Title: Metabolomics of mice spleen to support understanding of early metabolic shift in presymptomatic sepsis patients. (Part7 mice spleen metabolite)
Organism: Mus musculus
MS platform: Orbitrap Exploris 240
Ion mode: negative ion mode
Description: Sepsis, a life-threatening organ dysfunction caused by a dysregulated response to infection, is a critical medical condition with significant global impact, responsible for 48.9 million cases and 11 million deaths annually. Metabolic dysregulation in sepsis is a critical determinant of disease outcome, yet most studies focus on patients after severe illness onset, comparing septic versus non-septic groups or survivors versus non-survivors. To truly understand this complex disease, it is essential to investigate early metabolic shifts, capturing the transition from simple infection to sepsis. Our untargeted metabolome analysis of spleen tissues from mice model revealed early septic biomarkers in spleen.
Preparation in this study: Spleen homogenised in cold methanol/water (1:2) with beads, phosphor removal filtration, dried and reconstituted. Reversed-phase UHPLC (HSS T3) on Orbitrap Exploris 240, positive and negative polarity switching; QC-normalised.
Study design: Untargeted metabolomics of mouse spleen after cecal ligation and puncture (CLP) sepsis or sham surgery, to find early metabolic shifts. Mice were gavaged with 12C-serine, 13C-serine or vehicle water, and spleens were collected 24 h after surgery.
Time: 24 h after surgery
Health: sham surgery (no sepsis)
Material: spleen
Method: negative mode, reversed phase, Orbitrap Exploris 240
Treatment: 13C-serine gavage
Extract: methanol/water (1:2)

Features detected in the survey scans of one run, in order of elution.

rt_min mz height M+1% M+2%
10.27 262.858 3.6e4 - -
10.27 159.887 3.5e4 - -
10.29 450.841 3.7e4 - -
10.30 346.864 4.3e4 - -
10.30 299.259 3.9e4 - -
10.31 434.153 4.0e4 - -
10.31 483.792 3.6e4 - -
10.31 162.934 3.6e4 - -
10.31 238.858 3.5e4 - -
10.32 102.934 9.2e4 - -
10.32 444.182 3.6e4 - -
10.33 402.867 4.7e4 - -
10.33 89.941 3.9e4 - -
10.33 285.853 3.7e4 - -
10.34 209.919 4.9e4 - -
10.35 155.897 4.2e4 - -
10.35 133.904 4.2e4 - -
10.35 790.696 3.8e4 - -
10.36 657.717 4.2e4 - -
10.36 233.890 4.0e4 - -
10.36 384.874 3.9e4 - -
10.36 522.776 3.5e4 - -
10.37 199.887 4.2e4 - -
10.37 678.797 4.0e4 - -
10.37 390.873 4.0e4 - -
10.40 860.677 3.6e4 - -
10.41 744.784 3.8e4 - -
10.42 349.903 4.8e4 - -
10.42 576.863 4.8e4 - -
10.43 102.934 7.2e4 - -
10.43 365.884 3.8e4 - -
10.44 690.750 4.1e4 - -
10.44 165.894 3.9e4 - -
10.44 451.808 3.9e4 - -
10.44 350.858 3.6e4 - -
10.45 278.890 4.9e4 - -
10.46 672.780 4.6e4 - -
10.46 398.887 3.7e4 - -
10.47 544.819 5.0e4 - -
10.47 518.832 3.9e4 - -
